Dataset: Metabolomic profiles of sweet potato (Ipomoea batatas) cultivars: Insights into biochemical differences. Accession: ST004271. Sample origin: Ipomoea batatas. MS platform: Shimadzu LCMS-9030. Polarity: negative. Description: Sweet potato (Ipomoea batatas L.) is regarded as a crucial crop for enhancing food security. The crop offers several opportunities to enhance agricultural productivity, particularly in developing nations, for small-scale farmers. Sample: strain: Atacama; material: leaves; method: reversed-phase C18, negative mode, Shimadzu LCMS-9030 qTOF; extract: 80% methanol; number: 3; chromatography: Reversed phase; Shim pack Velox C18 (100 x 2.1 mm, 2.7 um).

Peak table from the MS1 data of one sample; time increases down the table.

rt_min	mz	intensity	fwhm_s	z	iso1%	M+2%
6.24	724.8039	1.3e3	6	-	-	-
6.24	779.3735	1.2e3	6	-	-	-
6.24	712.0486	1.2e3	2	-	-	-
6.24	533.2987	1.2e3	6	-	-	-
6.24	718.6038	1.2e3	3	-	-	-
6.24	717.3385	1.1e3	1	-	-	-
6.24	723.6123	2.3e3	6	-	-	-
6.24	805.3259	2.2e3	7	-	-	-
6.24	717.8217	2.2e3	2	-	-	-
6.24	743.3466	1.9e3	7	-	-	-
6.24	715.2801	1.4e3	3	-	-	-
6.24	715.9390	1.4e3	2	-	-	-
6.24	714.1929	1.4e3	5	-	-	-
6.24	277.1541	1.3e3	3	-	-	-
6.24	713.9570	1.2e3	4	-	-	-
6.24	716.7617	1.1e3	4	-	-	-
6.24	714.1198	1.1e3	4	-	-	-
6.25	724.2494	4.0e3	3	-	-	-
6.25	759.3487	2.2e3	7	-	-	-
6.25	858.3458	2.0e3	8	1	36	-
6.25	527.2541	1.7e3	8	-	-	-
6.25	715.1031	1.6e3	3	3	92	-
6.25	713.0238	1.4e3	6	1	55	-
6.25	676.0123	1.3e3	2	-	-	-
6.25	711.7972	1.1e3	3	-	-	-
6.25	675.9111	1.1e3	4	-	-	-
6.25	715.6579	1.7e3	2	-	-	-
6.25	724.6496	1.4e3	3	-	-	-
6.25	725.4555	1.4e3	7	-	-	-
6.25	711.9849	1.4e3	3	-	-	-
6.25	716.4493	1.3e3	3	-	-	-
6.25	718.6496	1.3e3	2	-	-	-
6.25	710.4898	1.1e3	2	-	-	-
6.25	726.5382	1.1e3	4	-	-	-
6.25	715.7913	1.1e3	3	-	-	-
6.26	722.9050	2.3e3	6	-	-	-
6.26	777.2870	2.2e3	8	-	-	-
6.26	717.7664	1.6e3	2	-	-	-
6.26	724.0728	1.6e3	3	-	-	-
6.26	719.2207	1.4e3	4	-	-	-
6.26	721.1301	1.3e3	2	-	-	-
6.26	776.3463	1.3e3	7	-	-	-
6.26	717.4904	1.3e3	1	-	-	-
6.26	715.0621	1.2e3	4	-	-	-
6.26	725.4189	1.2e3	6	-	-	-
6.26	714.0639	1.1e3	3	2	62	-
6.26	718.8512	1.0e3	3	-	-	-
6.26	714.2481	1.0e3	3	-	-	-
6.26	521.2897	9.8e2	7	-	-	-
6.26	717.4160	9.8e2	3	-	-	-
6.26	781.3247	3.4e3	8	1	42	-
6.26	723.7462	3.4e3	6	-	-	-
6.26	398.1392	2.7e3	7	1	27	-
6.26	719.0454	1.6e3	2	-	-	-
6.26	676.2631	1.5e3	2	-	-	-
6.26	712.9270	1.2e3	7	-	-	-
6.26	716.6283	1.0e3	4	-	-	-
6.26	715.7290	9.6e2	3	-	-	-
6.26	765.3909	2.6e3	6	-	-	-
6.26	715.6125	1.4e3	5	-	-	-
6.26	718.7002	1.1e3	2	-	-	-
6.26	715.6920	1.0e3	4	-	-	-
6.26	716.0914	9.6e2	2	-	-	-
6.26	913.3489	9.6e2	6	-	-	-
6.27	780.3284	2.9e3	8	-	-	-
6.27	974.5254	1.9e3	8	-	-	-
6.27	920.3568	1.8e3	7	-	-	-
6.27	712.2024	1.4e3	2	-	-	-
6.27	718.3844	1.4e3	4	-	-	-
6.27	716.9332	1.3e3	2	-	-	-
6.27	721.6432	1.1e3	2	-	-	-
6.27	715.4071	1.1e3	1	-	-	-
6.27	724.2944	3.3e3	7	-	-	-
6.27	718.1054	2.3e3	2	-	-	-
6.27	715.9986	1.8e3	2	-	-	-
6.27	723.5089	1.4e3	3	-	-	-
6.27	713.1740	1.4e3	1	3	88	-
6.27	724.7705	1.3e3	6	-	-	-
6.27	709.3650	1.3e3	4	-	-	-
6.27	712.5088	1.2e3	2	-	-	-
6.27	716.8358	1.2e3	2	-	-	-
6.27	803.2734	1.1e3	7	-	-	-
6.28	677.1605	1.6e3	2	-	-	-
6.28	716.6643	1.5e3	3	-	-	-
6.28	715.2631	1.4e3	2	-	-	-
6.28	675.1841	1.4e3	2	-	-	-
6.28	715.1134	1.2e3	2	-	-	-
6.28	724.7004	1.2e3	2	2	78	-
6.28	716.3037	1.1e3	3	-	-	-
6.28	765.3562	1.0e3	8	-	-	-
6.28	716.1614	9.8e2	2	-	-	-
6.28	973.5221	3.3e3	8	-	-	-
6.28	723.7943	2.0e3	9	-	-	-
6.28	717.8037	1.2e3	2	-	-	-
6.28	711.8922	1.2e3	4	-	-	-
6.28	778.2908	9.6e2	8	-	-	-
6.28	721.2499	1.8e3	2	-	-	-
6.28	724.5424	1.6e3	3	-	-	-
6.28	795.3033	1.5e3	8	-	-	-
6.29	295.2282	2.1e3	4	-	-	-
